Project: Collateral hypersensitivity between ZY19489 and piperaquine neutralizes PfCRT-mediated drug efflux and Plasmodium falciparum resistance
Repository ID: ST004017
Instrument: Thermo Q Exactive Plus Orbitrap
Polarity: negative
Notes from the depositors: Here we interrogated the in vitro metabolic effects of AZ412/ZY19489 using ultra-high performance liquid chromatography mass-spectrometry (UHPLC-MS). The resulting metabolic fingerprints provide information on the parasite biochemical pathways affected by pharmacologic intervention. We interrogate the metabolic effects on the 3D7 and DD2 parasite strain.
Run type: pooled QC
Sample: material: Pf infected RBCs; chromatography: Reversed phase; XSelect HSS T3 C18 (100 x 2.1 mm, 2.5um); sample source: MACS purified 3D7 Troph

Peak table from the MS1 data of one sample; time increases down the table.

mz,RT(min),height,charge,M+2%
305.070,14.00,1.9e5,2,-
633.843,14.00,5.8e4,-,-
739.898,14.00,5.7e4,2,-
169.051,14.00,5.7e4,-,-
721.825,14.00,5.5e4,-,-
724.833,14.01,2.0e5,-,-
224.998,14.01,7.4e4,-,-
254.104,14.01,6.3e4,-,-
880.821,14.01,5.7e4,-,-
827.881,14.01,5.5e4,-,-
285.020,14.01,5.5e4,-,-
533.875,14.02,2.1e5,-,-
625.860,14.02,1.1e5,-,-
889.807,14.02,6.9e4,-,-
369.000,14.02,6.8e4,-,-
915.361,14.02,2.9e5,1,-
710.837,14.02,2.8e5,-,-
209.986,14.02,2.3e5,-,-
213.973,14.02,2.0e5,-,-
966.798,14.02,1.6e5,-,-
802.813,14.02,1.3e5,-,-
186.936,14.02,1.2e5,-,-
712.880,14.02,9.5e4,-,-
703.353,14.02,8.9e4,-,-
709.841,14.02,7.7e4,-,-
943.392,14.02,7.4e4,-,-
191.057,14.02,6.5e4,-,-
378.965,14.02,5.6e4,-,-
538.865,14.03,5.1e5,1,-
614.869,14.03,4.7e5,1,-
127.577,14.03,4.6e5,-,-
174.952,14.03,3.8e5,3,-
626.848,14.03,3.5e5,1,-
739.396,14.03,2.8e5,-,-
450.883,14.03,2.8e5,-,-
174.973,14.03,2.6e5,-,-
714.830,14.03,2.5e5,1,-
651.414,14.03,1.5e5,-,-
801.825,14.03,9.8e4,-,-
740.798,14.03,9.0e4,-,-
362.901,14.03,8.5e4,-,-
383.908,14.03,6.5e4,-,-
706.844,14.03,6.2e4,-,-
915.862,14.03,6.2e4,-,-
258.976,14.03,6.1e4,-,-
839.357,14.03,5.3e4,-,-
378.914,14.03,5.3e4,-,-
174.981,14.04,3.6e5,-,-
827.378,14.04,3.6e5,1,-
174.932,14.04,2.3e5,-,-
902.774,14.04,2.0e5,-,-
175.019,14.04,1.9e5,-,-
174.950,14.04,1.6e5,-,-
542.858,14.04,1.5e5,-,-
384.904,14.04,1.3e5,-,-
174.927,14.04,1.2e5,-,-
791.336,14.04,9.5e4,-,-
890.794,14.04,7.8e4,-,-
545.860,14.04,7.2e4,-,-
565.321,14.04,6.9e4,-,-
718.823,14.04,6.6e4,-,-
927.339,14.04,5.8e4,-,-
653.304,14.04,5.7e4,-,-
579.798,14.05,2.2e5,-,-
174.974,14.05,2.0e5,-,-
175.020,14.05,2.0e5,-,-
368.936,14.05,1.6e5,-,-
388.869,14.05,1.4e5,-,-
553.342,14.05,1.2e5,-,-
755.763,14.05,1.1e5,-,-
951.906,14.05,1.1e5,-,-
564.833,14.05,1.0e5,-,-
174.937,14.05,9.4e4,-,-
462.862,14.05,9.1e4,-,-
156.950,14.05,9.0e4,-,-
641.325,14.05,7.8e4,-,-
350.971,14.05,7.5e4,-,-
615.371,14.05,6.5e4,-,-
351.098,14.05,6.4e4,-,-
679.997,14.05,6.2e4,-,-
832.004,14.05,5.6e4,-,-
243.964,14.05,5.3e4,-,-
174.934,14.06,3.1e5,-,-
174.941,14.06,2.6e5,-,-
274.982,14.06,2.4e5,-,-
174.964,14.06,1.6e5,-,-
855.410,14.06,7.2e4,-,-
350.940,14.06,6.9e4,-,-
477.339,14.06,6.8e4,-,-
638.827,14.06,5.8e4,-,-
465.360,14.07,7.6e4,-,-
175.287,14.07,6.5e4,-,-
174.627,14.08,1.3e5,-,-
810.443,14.08,8.8e4,-,-
174.962,14.09,4.1e5,-,-
264.953,14.09,2.7e5,-,-
174.964,14.09,1.6e5,-,-
166.015,14.09,1.0e5,-,-
986.408,14.09,8.9e4,-,-
898.426,14.09,8.2e4,-,-
174.915,14.09,7.5e4,-,-
156.944,14.09,5.9e4,-,-
588.077,14.09,5.9e4,-,-
174.989,14.09,5.2e4,-,-
403.834,14.10,5.4e5,-,-
918.036,14.10,3.1e5,1,9
302.046,14.10,1.6e5,1,-
174.976,14.11,1.7e5,-,-
189.077,14.12,1.5e5,-,-
246.063,14.13,2.8e5,1,-
424.051,14.13,6.1e4,-,-
174.981,14.14,1.7e5,-,-
139.040,14.14,9.8e4,-,-
174.934,14.15,1.7e5,-,-
174.941,14.16,1.4e5,-,-
166.976,14.16,9.5e4,-,-
496.944,14.16,6.4e4,-,-
402.996,14.17,3.1e5,1,-
442.019,14.17,9.5e4,-,-
136.077,14.18,1.6e5,-,-
320.979,14.18,1.1e5,-,-
578.961,14.18,6.6e4,-,-
171.103,14.19,4.8e5,-,-
275.018,14.19,1.4e5,-,-
232.047,14.19,1.3e5,-,-
372.904,14.20,5.1e5,-,-
201.077,14.20,4.4e5,1,-
288.968,14.20,1.4e5,-,-
299.235,14.20,6.3e4,-,-
205.072,14.20,5.7e4,-,-
381.073,14.21,5.6e4,-,-
174.627,14.22,6.1e4,-,-
159.067,14.24,2.3e5,-,-
168.991,14.24,5.9e4,-,-
177.040,14.24,5.2e4,-,-
174.940,14.25,1.3e5,-,-
266.959,14.25,6.6e4,-,-
302.046,14.27,3.2e5,1,-
215.185,14.27,1.6e5,-,-
294.907,14.27,1.2e5,-,-
195.927,14.27,1.0e5,-,-
558.066,14.27,7.8e4,-,-
198.992,14.27,5.8e4,-,-
184.974,14.28,2.7e5,-,-
140.968,14.28,2.0e5,-,-
624.854,14.28,1.8e5,-,-
183.978,14.28,1.2e5,-,-
370.893,14.28,9.6e4,-,-
470.872,14.28,9.5e4,-,-
196.886,14.28,9.4e4,-,-
174.970,14.28,5.8e4,-,-
131.994,14.28,5.7e4,-,-
176.917,14.28,5.5e4,-,-
440.134,14.30,9.5e4,1,-
163.041,14.31,5.7e4,-,-
174.941,14.32,1.2e5,-,-
202.109,14.32,6.4e4,-,-
338.990,14.33,1.9e5,-,-
174.961,14.33,1.8e5,-,-
396.038,14.33,1.3e5,-,-
176.936,14.34,1.1e5,-,-
174.981,14.34,1.1e5,-,-
174.935,14.34,7.4e4,-,-
352.901,14.34,7.1e4,-,-
474.035,14.35,1.4e5,-,-
174.954,14.37,2.9e5,-,-
112.041,14.38,5.9e4,-,-
334.959,14.39,1.6e5,-,-
174.974,14.39,1.2e5,-,-
192.972,14.39,1.0e5,-,-
342.940,14.40,4.9e5,1,-
279.107,14.40,1.7e5,1,-
278.111,14.40,8.5e4,-,-
518.905,14.40,7.5e4,-,-
174.942,14.40,6.6e4,-,-
260.151,14.41,1.4e5,-,-
174.086,14.41,1.3e5,-,-
215.093,14.41,6.9e4,-,-
153.056,14.41,5.5e4,-,-
203.057,14.42,1.3e5,-,-
185.082,14.43,1.2e5,-,-
156.067,14.44,7.4e4,-,-
160.936,14.45,1.4e5,-,-
219.088,14.46,8.4e4,-,-
200.130,14.47,1.1e5,-,-
171.067,14.48,5.1e5,1,-
601.988,14.49,3.9e5,1,-
211.098,14.49,1.0e5,-,-
246.135,14.49,6.0e4,-,-
276.989,14.50,3.2e5,1,-
161.082,14.53,3.2e5,1,-
303.084,14.54,5.4e4,-,-
281.123,14.55,8.0e4,-,-
664.120,14.56,5.9e4,1,-
174.934,14.56,5.7e4,-,-
174.973,14.59,5.3e4,-,-
304.080,14.60,7.3e4,-,-
189.095,14.61,2.9e5,1,15
251.112,14.61,1.7e5,-,-
174.954,14.61,1.3e5,-,-
259.098,14.61,1.3e5,-,-
258.102,14.61,1.1e5,-,-
188.098,14.61,8.8e4,-,-
250.116,14.61,8.6e4,-,-
174.961,14.63,9.6e4,-,-
261.097,14.63,8.8e4,-,-
174.954,14.65,1.4e5,-,-
169.049,14.65,6.8e4,-,-
286.240,14.66,5.1e5,1,-
199.062,14.66,1.2e5,-,-
219.088,14.66,1.0e5,-,-
215.177,14.66,7.3e4,-,-
199.098,14.66,5.9e4,-,-
165.039,14.66,5.5e4,-,-
196.977,14.69,1.1e5,-,-
215.093,14.70,5.7e4,-,-
415.356,14.72,2.7e5,1,-
305.046,14.73,2.8e5,1,-
422.089,14.74,3.3e5,1,-
228.125,14.74,1.1e5,-,-
158.083,14.74,9.3e4,-,-
202.988,14.74,5.7e4,-,-
272.115,14.75,1.4e5,1,-
157.051,14.75,1.1e5,-,-
268.120,14.76,4.9e5,1,-
211.098,14.76,1.8e5,1,-
303.084,14.76,7.6e4,-,-
217.004,14.81,3.5e5,-,-
182.989,14.81,1.6e5,-,-
175.021,14.82,5.5e4,-,-
205.072,14.84,8.9e4,-,-
292.178,14.85,5.7e4,-,-
198.078,14.86,3.9e5,1,-
313.131,14.86,6.1e4,-,-
355.262,14.88,2.2e5,1,-
333.112,14.89,1.9e5,1,38
481.086,14.89,1.0e5,-,-
163.062,14.89,7.5e4,-,-
385.188,14.89,6.0e4,-,-
323.132,14.89,5.5e4,-,-
203.035,14.90,9.9e4,-,-
495.082,14.90,7.8e4,1,-
208.135,14.94,3.5e5,1,-
233.104,14.94,2.9e5,-,-
174.961,14.94,5.9e4,-,-
217.072,14.95,4.5e5,1,-
147.047,14.95,5.5e4,-,-
151.020,14.96,1.3e5,-,-
270.136,14.96,6.0e4,-,-
131.014,14.97,7.2e4,-,-
218.032,14.98,4.5e5,-,-
262.039,14.98,3.5e5,-,-
221.024,14.98,9.1e4,-,-
216.039,14.98,5.6e4,-,-
261.043,14.99,2.3e5,-,-
306.046,14.99,6.7e4,-,-
150.024,15.00,9.0e4,-,-
244.156,15.01,1.1e5,1,-
239.035,15.01,7.8e4,-,-
224.057,15.01,6.9e4,-,-
202.039,15.01,6.7e4,-,-
174.025,15.01,6.2e4,-,-
217.035,15.02,2.4e5,-,-
195.027,15.02,1.5e5,-,-
220.028,15.02,1.2e5,-,-
165.039,15.02,7.6e4,-,-
187.062,15.02,7.1e4,-,-
302.162,15.02,7.0e4,-,-
178.019,15.02,6.5e4,-,-
220.030,15.02,5.9e4,-,-
221.027,15.02,5.6e4,-,-
217.051,15.02,5.4e4,-,-
237.042,15.02,5.3e4,-,-
171.067,15.03,3.8e5,1,-
191.093,15.03,1.7e5,-,-
151.023,15.03,8.7e4,-,-
304.178,15.03,8.1e4,1,-
169.088,15.04,1.5e5,1,-
238.038,15.04,9.8e4,-,-
193.035,15.05,5.3e4,-,-
275.151,15.05,5.3e4,-,-
333.112,15.07,2.5e5,1,33
163.062,15.07,1.0e5,-,-
481.086,15.07,1.0e5,1,-
495.082,15.07,7.7e4,-,-
385.188,15.07,7.7e4,-,-
323.132,15.07,7.7e4,-,-
123.625,15.07,6.2e4,-,-
344.137,15.08,6.9e4,-,-
194.031,15.09,1.4e5,-,-
179.015,15.09,8.3e4,-,-
219.031,15.09,5.8e4,-,-
127.077,15.10,1.3e5,-,-
284.115,15.10,6.3e4,-,-
219.028,15.11,3.6e5,-,-
263.035,15.11,2.5e5,-,-
129.056,15.11,2.0e5,-,-
260.046,15.11,8.1e4,-,-
230.140,15.11,7.1e4,-,-
207.030,15.11,5.9e4,-,-
286.240,15.14,5.1e5,1,-
159.123,15.14,8.2e4,-,-
159.118,15.15,9.3e4,-,-
333.193,15.15,7.3e4,-,-
159.091,15.15,5.6e4,-,-
263.135,15.16,5.7e4,-,-
316.125,15.17,2.1e5,-,-
357.050,15.17,1.2e5,-,-
286.133,15.17,8.3e4,-,-
315.128,15.17,7.7e4,-,-
245.121,15.17,7.2e4,-,-
341.196,15.17,5.7e4,-,-
202.114,15.18,4.3e5,1,35
246.121,15.18,2.8e5,-,-
241.107,15.18,2.8e5,1,8
271.121,15.18,1.7e5,-,-
326.203,15.18,1.6e5,1,64
287.130,15.18,1.2e5,-,-
217.126,15.18,7.9e4,-,-
248.117,15.18,7.6e4,-,-
167.072,15.18,6.8e4,-,-
264.132,15.19,4.6e5,1,-
317.121,15.19,1.9e5,-,-
221.121,15.19,7.9e4,-,-
185.100,15.19,6.7e4,-,-
320.063,15.20,3.1e5,1,-
388.272,15.20,2.7e5,1,-
263.112,15.20,1.0e5,-,-
358.225,15.20,8.2e4,-,-
392.267,15.20,7.8e4,-,-
261.097,15.21,1.1e5,-,-
260.100,15.21,5.8e4,-,-
224.130,15.22,8.4e4,-,-
214.146,15.25,1.1e5,-,-
401.340,15.25,9.4e4,-,-
186.078,15.25,8.4e4,-,-
174.961,15.25,6.8e4,-,-
242.213,15.25,6.6e4,-,-
159.090,15.25,5.7e4,-,-
345.277,15.26,2.2e5,1,-
289.167,15.26,1.6e5,-,-
242.141,15.26,1.3e5,-,-
264.138,15.26,9.7e4,-,-
258.135,15.26,9.2e4,-,-
284.224,15.26,7.3e4,-,-
165.039,15.26,6.9e4,-,-
203.093,15.26,6.6e4,-,-
169.062,15.26,5.8e4,-,-
143.108,15.27,2.7e5,1,-
231.088,15.28,1.2e5,-,-
174.961,15.28,8.0e4,-,-
316.214,15.28,5.6e4,-,-
455.230,15.30,1.4e5,1,-
480.089,15.30,1.2e5,-,-
337.148,15.30,7.9e4,-,-
163.062,15.30,6.7e4,-,-
387.167,15.30,6.1e4,-,-
481.086,15.31,4.2e5,1,-
170.119,15.31,3.8e5,-,-
385.188,15.31,3.5e5,1,-
123.625,15.31,3.1e5,-,-
323.132,15.31,2.6e5,1,18
344.137,15.31,2.3e5,1,-
198.114,15.31,1.8e5,1,-
439.160,15.31,1.5e5,1,-
495.082,15.31,1.4e5,-,-
360.131,15.31,1.3e5,1,-
603.264,15.31,9.8e4,1,-
401.183,15.31,6.5e4,-,-
123.016,15.31,5.9e4,-,-
453.215,15.31,5.4e4,-,-
179.484,15.31,5.3e4,-,-
322.136,15.32,7.2e4,-,-
305.198,15.33,1.1e5,-,-
374.256,15.33,9.6e4,-,-
793.225,15.33,6.5e4,-,-
395.112,15.33,6.3e4,-,-
367.139,15.33,5.9e4,-,-
227.091,15.34,9.4e4,-,-
243.172,15.34,8.1e4,-,-
357.142,15.34,6.4e4,-,-
313.184,15.34,5.6e4,-,-
235.097,15.34,5.5e4,-,-
251.112,15.35,4.0e5,-,-
442.210,15.35,2.6e5,1,-
189.095,15.35,2.5e5,1,-
215.093,15.35,8.6e4,-,-
471.225,15.35,6.9e4,-,-
188.098,15.35,6.7e4,-,-
259.098,15.36,1.6e5,-,-
258.102,15.36,1.1e5,-,-
232.105,15.36,7.2e4,-,-
258.208,15.36,5.9e4,-,-
291.182,15.36,5.7e4,-,-
143.072,15.37,4.7e5,1,21
186.114,15.37,2.2e5,1,-
250.116,15.37,2.0e5,-,-
610.115,15.38,5.2e5,1,7
261.135,15.38,8.8e4,-,-
204.125,15.38,7.4e4,-,-
